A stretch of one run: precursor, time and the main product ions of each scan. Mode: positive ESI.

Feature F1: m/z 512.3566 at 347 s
strong (>30%): 512.3546 132.1007 104.1075
medium (5-30%): 105.1102
weak (<5%): 133.1068

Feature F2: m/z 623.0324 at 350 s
strong (>30%): 623.0319 558.0163 540.0068 477.9889
medium (5-30%): 541.0084 475.9930 457.9830 455.9876 415.9730 413.9763 393.9697 351.9569 333.9476 331.9535

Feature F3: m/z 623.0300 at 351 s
strong (>30%): 623.0298 558.0150 540.0045 477.9883
medium (5-30%): 541.0059 475.9913 457.9821 455.9857 415.9712 413.9741 393.9680 351.9586 331.9526 289.9405

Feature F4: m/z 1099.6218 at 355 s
strong (>30%): 584.3531 561.3047 526.2862 525.2828
medium (5-30%): 585.3510 563.2918 562.3058 553.2627 540.2984 539.3003 538.3108 537.3043 245.0808 184.0723

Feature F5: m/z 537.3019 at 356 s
strong (>30%): 537.3015
medium (5-30%): 132.1015 104.1079
weak (<5%): 311.1979 252.1419 201.1607 161.0986 149.1347 147.0828 146.1093 132.9869 127.0400 123.0822 95.0845

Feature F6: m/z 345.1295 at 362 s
strong (>30%): 303.0825 149.0226
medium (5-30%): 345.1315 304.0834 303.0490 245.0778 150.0245
weak (<5%): 317.0005 190.9596

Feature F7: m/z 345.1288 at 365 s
strong (>30%): 163.0769 105.0333
medium (5-30%): 303.0881 190.9532 164.0781 106.0365
weak (<5%): 326.2789 284.2978 178.0471 164.9989

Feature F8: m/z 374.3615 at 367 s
strong (>30%): 374.3625 312.3229
medium (5-30%): 356.3487 313.3294 190.9532 172.9428 154.9300 136.9223
weak (<5%): 102.0907

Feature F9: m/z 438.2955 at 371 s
strong (>30%): 266.2829
medium (5-30%): 285.2937 284.2933 267.2888
weak (<5%): 364.2551 155.0112 142.0209

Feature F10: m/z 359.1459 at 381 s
strong (>30%): 359.1438
medium (5-30%): 303.0820 149.0213
weak (<5%): 304.0817 297.0582 271.0785 247.0198 245.0760 207.0263 167.0198 163.0757 155.0695 150.0243

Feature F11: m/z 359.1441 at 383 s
strong (>30%): 359.1443
medium (5-30%): 303.0821 149.0235
weak (<5%): 305.0841 304.0882 297.0567 271.0851 247.0213 245.0782 215.0221 155.0697 150.0244 105.0333

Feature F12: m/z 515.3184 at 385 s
strong (>30%): 515.3163
medium (5-30%): 297.0555 275.1541 271.0845 212.0262 104.1049
weak (<5%): 455.2536 272.0900 263.2354 241.0023 148.9866 140.9993 140.0698 123.1138

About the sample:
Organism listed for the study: Coral
MS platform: Q Exactive
Title: Coral Organelles
